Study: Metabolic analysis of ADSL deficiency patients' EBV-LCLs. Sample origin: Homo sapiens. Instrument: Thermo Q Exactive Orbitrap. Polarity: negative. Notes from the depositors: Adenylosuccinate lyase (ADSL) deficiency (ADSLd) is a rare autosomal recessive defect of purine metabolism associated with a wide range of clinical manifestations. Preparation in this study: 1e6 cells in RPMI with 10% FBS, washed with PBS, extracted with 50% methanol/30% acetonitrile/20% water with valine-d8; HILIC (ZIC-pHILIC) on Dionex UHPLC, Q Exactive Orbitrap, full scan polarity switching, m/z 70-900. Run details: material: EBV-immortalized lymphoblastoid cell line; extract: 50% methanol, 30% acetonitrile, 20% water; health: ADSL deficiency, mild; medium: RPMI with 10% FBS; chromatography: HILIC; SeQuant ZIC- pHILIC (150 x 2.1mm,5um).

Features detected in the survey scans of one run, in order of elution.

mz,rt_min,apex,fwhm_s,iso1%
417.189,9.55,9.0e4,16,-
226.039,9.55,7.5e4,13,-
215.028,9.55,7.1e4,10,-
112.041,9.57,1.6e5,232,-
370.136,9.57,1.5e5,11,-
193.072,9.57,1.4e5,158,-
194.059,9.57,9.0e4,16,-
100.004,9.57,7.3e4,54,-
257.998,9.57,7.0e4,13,-
140.035,9.57,6.9e4,44,-
313.130,9.57,5.5e4,32,-
188.939,9.59,1.7e5,39,-
219.186,9.59,1.1e5,16,-
463.194,9.59,7.1e4,14,-
219.208,9.59,6.3e4,28,-
305.085,9.59,4.8e4,6,-
334.126,9.61,9.0e4,15,-
221.067,9.61,7.3e4,25,-
386.183,9.61,5.1e4,15,-
76.970,9.63,4.1e5,12,-
283.103,9.63,1.3e5,11,-
245.103,9.63,6.1e4,50,-
358.136,9.63,5.8e4,14,-
219.190,9.63,5.7e4,19,-
204.088,9.63,4.8e4,25,-
164.035,9.65,2.5e5,183,-
275.054,9.65,1.8e5,19,-
321.002,9.65,1.4e5,19,-
262.006,9.65,1.0e5,14,-
187.098,9.65,8.2e4,57,-
269.103,9.65,6.8e4,55,-
95.980,9.67,5.7e5,237,-
125.900,9.67,3.1e5,14,-
239.077,9.67,3.1e5,20,-
288.120,9.67,1.9e5,14,-
208.935,9.67,8.5e4,43,-
181.072,9.67,7.7e4,45,-
305.096,9.67,7.7e4,9,-
229.083,9.67,6.9e4,30,-
231.099,9.67,6.4e4,15,-
409.184,9.67,6.2e4,15,-
207.087,9.67,5.9e4,45,-
94.972,9.67,5.2e4,14,-
152.044,9.70,6.0e5,13,-
149.045,9.70,2.6e5,19,-
258.009,9.70,2.4e5,14,-
283.113,9.70,1.5e5,10,-
319.004,9.70,1.3e5,20,-
94.978,9.70,9.7e4,28,-
209.067,9.70,7.4e4,26,-
219.088,9.70,5.7e4,44,-
343.064,9.70,5.4e4,33,-
477.209,9.70,5.4e4,11,-
220.767,9.70,5.4e4,37,-
186.077,9.70,5.4e4,50,-
302.073,9.72,4.1e5,19,-
192.037,9.72,2.9e5,13,-
195.906,9.72,2.4e5,23,-
394.147,9.72,1.9e5,13,-
272.883,9.72,1.4e5,23,-
328.028,9.72,1.3e5,15,-
162.077,9.72,1.3e5,13,-
117.929,9.72,1.3e5,9,-
124.040,9.72,1.2e5,54,-
298.001,9.72,9.3e4,14,-
341.150,9.72,8.5e4,11,-
185.045,9.72,8.1e4,78,-
205.072,9.72,8.1e4,30,-
159.030,9.72,7.8e4,47,-
283.078,9.72,6.2e4,34,-
239.040,9.72,5.7e4,20,-
154.051,9.72,4.9e4,48,-
271.119,9.72,4.8e4,48,-
166.957,9.74,1.4e5,49,-
176.044,9.74,1.3e5,28,-
214.045,9.74,1.3e5,13,-
112.052,9.74,1.3e5,62,-
140.986,9.74,7.3e4,39,-
307.114,9.74,6.4e4,8,-
155.059,9.74,5.9e4,13,-
236.027,9.74,4.9e4,11,-
220.083,9.76,6.5e4,31,-
134.961,9.76,6.0e4,37,-
241.012,9.78,9.2e4,18,-
120.046,9.78,6.5e4,54,-
259.082,9.78,6.1e4,47,-
218.067,9.78,5.7e4,34,-
171.006,9.80,4.7e5,13,-
140.919,9.80,1.3e5,34,-
201.077,9.80,1.3e5,183,-
261.064,9.80,8.9e4,9,-
256.096,9.80,8.0e4,14,-
197.022,9.80,7.9e4,15,-
166.040,9.80,5.3e4,34,-
348.097,9.82,3.5e5,14,14
285.537,9.82,2.6e5,13,25
594.063,9.82,1.8e5,11,-
156.067,9.82,1.7e5,266,-
94.993,9.82,8.6e4,13,-
196.098,9.82,8.0e4,193,-
154.037,9.82,6.2e4,39,-
347.103,9.82,6.1e4,34,-
400.868,9.82,4.8e4,18,-
235.954,9.84,2.0e5,48,-
94.984,9.84,8.4e4,20,-
411.090,9.84,5.9e4,43,-
285.064,9.86,1.0e5,13,-
329.103,9.86,7.1e4,11,-
271.061,9.86,5.8e4,10,-
250.037,9.89,8.9e4,42,-
344.979,9.89,8.0e4,9,-
288.076,9.89,5.7e4,11,-
310.902,9.89,5.6e4,40,-
239.093,9.89,5.0e4,73,-
420.119,9.89,5.0e4,9,-
148.005,9.91,2.7e5,11,-
359.956,9.91,1.7e5,13,-
319.941,9.91,1.6e5,11,-
283.974,9.91,1.1e5,13,-
282.977,9.91,1.1e5,13,-
231.987,9.91,1.0e5,13,-
199.007,9.91,1.0e5,53,-
191.995,9.91,1.0e5,13,-
110.008,9.91,9.6e4,11,-
227.093,9.91,9.2e4,202,-
249.109,9.91,8.3e4,18,-
359.934,9.91,6.5e4,11,-
114.936,9.91,6.3e4,8,-
200.986,9.91,5.4e4,21,-
103.004,9.91,5.3e4,26,-
213.977,9.91,5.2e4,11,-
239.014,9.93,2.4e5,10,-
192.990,9.93,1.1e5,13,-
136.863,9.93,5.5e4,16,-
122.976,9.93,4.8e4,10,-
253.969,9.95,2.1e5,11,-
224.763,9.95,1.0e5,47,-
313.932,9.95,8.8e4,31,-
331.072,9.95,8.1e4,20,-
234.922,9.95,7.4e4,30,-
172.992,9.95,5.3e4,20,-
425.906,9.95,4.9e4,10,-
232.925,9.97,5.5e5,38,-
162.960,9.97,4.0e5,39,-
174.955,9.97,3.1e5,38,-
228.932,9.97,2.8e5,37,-
156.943,9.97,1.3e5,44,-
233.924,9.97,1.0e5,40,-
294.904,9.97,8.6e4,21,-
155.947,9.97,7.6e4,37,-
83.036,9.97,7.2e4,54,-
222.915,9.97,5.8e4,33,-
154.947,9.99,5.8e5,42,-
173.957,9.99,5.0e5,40,16
73.030,9.99,4.6e5,34,-
96.977,9.99,4.2e5,89,-
76.970,9.99,4.1e5,26,-
184.968,9.99,2.4e5,45,-
252.884,9.99,1.4e5,23,-
206.950,9.99,1.0e5,32,-
140.978,9.99,9.5e4,42,-
137.036,9.99,9.4e4,55,-
334.897,9.99,8.5e4,23,-
94.985,9.99,6.9e4,10,-
241.108,9.99,5.7e4,8,-
118.005,9.99,5.3e4,28,-
160.849,9.99,5.2e4,30,-
125.900,10.01,2.7e5,18,-
193.035,10.01,1.9e5,23,-
122.968,10.01,1.4e5,48,-
254.882,10.01,1.3e5,33,-
297.135,10.01,5.5e4,54,-
276.064,10.03,1.6e5,8,-
378.973,10.03,1.0e5,5,-
94.993,10.03,9.5e4,9,-
94.984,10.03,7.2e4,9,-
78.959,10.03,5.8e4,35,-
231.099,10.03,5.2e4,9,-
141.019,10.03,5.1e4,14,-
313.001,10.05,1.3e5,8,-
196.054,10.05,9.0e4,21,-
273.008,10.07,2.7e5,9,-
397.005,10.07,9.6e4,8,-
322.114,10.07,7.6e4,11,-
397.069,10.07,6.4e4,5,-
334.106,10.07,6.2e4,25,-
115.040,10.10,5.0e5,91,-
73.029,10.10,4.7e5,18,-
357.077,10.10,1.4e5,10,-
366.152,10.10,1.1e5,10,-
251.026,10.10,7.9e4,8,-
139.976,10.10,7.3e4,58,-
156.030,10.10,5.3e4,35,-
80.965,10.12,3.1e5,198,-
503.146,10.12,1.6e5,11,24
131.071,10.12,9.5e4,57,-
243.027,10.12,7.0e4,15,-
159.103,10.12,6.7e4,23,-
126.020,10.12,5.3e4,10,-
257.103,10.12,4.9e4,6,-
113.036,10.14,5.4e5,5,-
207.036,10.14,4.1e5,28,-
335.095,10.14,3.6e5,19,18
808.120,10.14,1.6e5,10,-
180.067,10.14,1.1e5,58,-
145.030,10.14,7.7e4,15,-
174.077,10.14,6.2e4,8,-
200.997,10.14,5.8e4,11,-
403.556,10.16,2.7e5,11,37
230.039,10.16,2.1e5,30,-
145.015,10.16,1.6e5,15,-
817.268,10.16,1.5e5,11,-
144.078,10.16,9.0e4,13,-
145.089,10.16,8.3e4,14,-
213.049,10.16,8.1e4,13,-
114.936,10.16,8.0e4,16,-
145.034,10.16,7.1e4,14,-
300.131,10.16,7.0e4,9,-
649.216,10.18,4.7e5,11,26
239.077,10.18,4.3e5,14,-
125.900,10.18,3.3e5,13,-
74.025,10.18,1.9e5,7,-
219.164,10.18,1.4e5,55,-
143.916,10.18,1.2e5,16,-
115.921,10.18,1.2e5,13,-
199.134,10.18,9.7e4,201,-
99.020,10.18,7.3e4,25,-
201.019,10.20,3.0e5,15,-
131.035,10.20,1.4e5,11,-
82.030,10.20,1.4e5,39,-
433.073,10.20,1.3e5,18,-
475.147,10.20,1.3e5,6,-
199.061,10.20,1.0e5,81,-
183.018,10.20,1.0e5,10,-
298.047,10.20,8.4e4,6,-
383.194,10.20,7.9e4,13,-
101.072,10.22,4.7e5,13,-
356.150,10.22,3.6e5,14,20
107.025,10.22,3.2e5,11,-
229.044,10.24,6.2e5,18,7
371.131,10.24,2.1e5,16,-
109.041,10.24,1.9e5,14,-
265.021,10.24,1.9e5,15,-
243.039,10.24,1.4e5,11,-
125.097,10.24,1.3e5,29,-
329.078,10.24,9.9e4,10,-
329.087,10.24,9.5e4,11,-
109.030,10.24,7.8e4,20,-
115.051,10.24,6.9e4,29,-
125.900,10.26,3.6e5,13,-
145.083,10.26,2.9e5,6,-
131.031,10.26,1.1e5,13,-
524.201,10.26,1.1e5,13,-
803.251,10.26,1.1e5,10,-
219.167,10.26,1.0e5,32,-
692.253,10.26,7.2e4,14,-
643.198,10.26,6.9e4,10,-
145.054,10.28,4.7e5,19,-
130.051,10.28,3.3e5,11,-
145.041,10.28,2.0e5,16,-
132.043,10.28,2.0e5,14,-
97.041,10.28,1.6e5,37,-
145.205,10.28,8.4e4,13,-
167.071,10.28,7.0e4,63,-
111.020,10.30,4.7e5,20,-
467.149,10.30,4.0e5,11,17
635.200,10.30,2.2e5,14,32
453.133,10.30,1.4e5,8,-
147.063,10.30,9.0e4,11,-
187.004,10.30,7.9e4,13,-
342.134,10.30,6.9e4,13,-
170.090,10.30,6.9e4,6,-
99.020,10.30,6.7e4,5,-
127.015,10.30,6.5e4,40,-
95.025,10.33,2.9e5,19,-
215.029,10.33,1.2e5,10,-
214.049,10.33,1.1e5,10,-
621.185,10.33,1.1e5,5,-
263.100,10.33,9.1e4,10,-
487.179,10.33,8.2e4,15,-
139.976,10.33,6.9e4,18,-
285.082,10.35,5.0e5,9,-
489.131,10.35,8.1e4,6,-
96.009,10.37,4.0e5,132,-
321.080,10.37,2.0e5,10,-
240.144,10.37,1.1e5,30,-
158.082,10.37,1.0e5,91,-
140.035,10.37,6.7e4,23,-
123.020,10.37,5.3e4,19,-
297.244,10.37,5.0e4,6,-
118.005,10.37,4.9e4,11,-
352.137,10.37,4.8e4,10,-
241.012,10.37,4.8e4,16,-
305.012,10.39,5.8e5,10,9
341.109,10.39,1.3e5,14,-
126.905,10.39,1.2e5,18,-
343.062,10.39,1.0e5,14,-
249.055,10.39,1.0e5,15,-
94.993,10.39,9.8e4,28,-
177.023,10.39,9.1e4,9,-
94.977,10.39,8.1e4,13,-
180.813,10.39,7.2e4,11,-
181.014,10.39,6.1e4,18,-
325.126,10.39,5.3e4,6,-
193.087,10.39,4.9e4,11,-
193.021,10.41,1.8e5,10,-
258.992,10.41,1.5e5,8,-
216.024,10.41,1.2e5,13,-
206.047,10.41,9.1e4,16,-
222.765,10.41,6.8e4,11,-
397.005,10.41,6.4e4,14,-
117.929,10.41,5.9e4,14,-
219.088,10.41,5.0e4,16,-
211.098,10.41,4.8e4,24,-
116.929,10.43,5.3e5,13,-
76.970,10.43,3.9e5,21,-
273.008,10.43,1.8e5,9,-
272.883,10.43,1.1e5,10,-
313.001,10.43,1.0e5,6,-
134.961,10.43,7.9e4,18,-
108.022,10.43,7.1e4,9,-
120.046,10.43,6.4e4,19,-
83.036,10.43,6.3e4,16,-
381.203,10.43,6.1e4,14,-
219.143,10.43,5.4e4,63,-
181.072,10.43,5.2e4,9,-
184.968,10.45,2.3e5,15,-
80.917,10.45,2.3e5,16,-
78.919,10.45,2.3e5,14,-
140.919,10.45,9.9e4,14,-
140.978,10.45,8.2e4,16,-
146.966,10.45,7.8e4,8,-
219.209,10.45,7.1e4,23,-
298.985,10.45,5.8e4,5,-
207.087,10.45,5.6e4,19,-
155.947,10.45,5.5e4,9,-
164.072,10.45,4.9e4,8,-
173.957,10.47,3.7e5,11,18
162.960,10.47,3.0e5,13,-
228.932,10.47,2.2e5,10,-
156.943,10.47,1.3e5,15,-
142.917,10.47,1.2e5,14,-
313.931,10.47,7.1e4,9,-
126.056,10.47,6.8e4,25,-
283.078,10.47,6.1e4,8,-
223.109,10.47,4.7e4,24,-
90.971,10.50,6.4e5,94,-
154.947,10.50,5.9e5,11,-
232.925,10.50,4.7e5,10,-
74.025,10.50,3.9e5,13,-
125.900,10.50,2.9e5,9,-
174.955,10.50,2.8e5,11,-
166.957,10.50,1.6e5,15,-
122.968,10.50,1.4e5,14,-
195.906,10.50,1.3e5,14,-
331.555,10.50,1.3e5,8,-
188.939,10.50,1.2e5,11,-
124.040,10.50,1.1e5,22,-
239.129,10.50,1.0e5,16,-
94.984,10.50,8.2e4,11,-
334.897,10.50,7.3e4,5,-
250.037,10.50,7.3e4,9,-
310.903,10.50,6.5e4,8,-
201.041,10.50,6.4e4,15,-
222.915,10.50,6.0e4,8,-
241.217,10.50,5.9e4,19,-
94.971,10.50,5.2e4,18,-
125.061,10.50,5.1e4,19,-
219.140,10.50,4.8e4,9,-
235.954,10.52,2.0e5,13,-
254.882,10.52,1.4e5,10,-
252.884,10.52,1.2e5,11,-
390.021,10.52,1.0e5,6,-
208.935,10.52,7.8e4,10,-
233.924,10.52,7.8e4,9,-
206.950,10.52,7.5e4,9,-
94.978,10.52,7.1e4,13,-
255.088,10.52,6.8e4,19,-
153.056,10.52,6.6e4,10,-
140.986,10.52,5.6e4,16,-
225.077,10.52,5.3e4,13,-
78.958,10.52,5.1e4,10,-
368.038,10.54,4.1e5,11,-
278.001,10.54,3.0e5,6,-
372.023,10.54,1.4e5,6,-
411.091,10.54,8.9e4,7,-
137.036,10.54,8.8e4,19,-
190.072,10.54,5.9e4,9,-
125.024,10.54,5.6e4,15,-
350.041,10.56,3.0e5,10,-
244.119,10.56,1.1e5,10,-
189.077,10.56,1.0e5,128,-
257.103,10.56,7.4e4,14,-
259.082,10.56,6.8e4,47,-
315.058,10.56,5.9e4,20,-
143.045,10.56,5.7e4,6,-
214.071,10.56,5.5e4,18,-
697.104,10.56,5.3e4,6,-
255.124,10.56,4.8e4,15,-
125.900,10.58,3.5e5,6,-
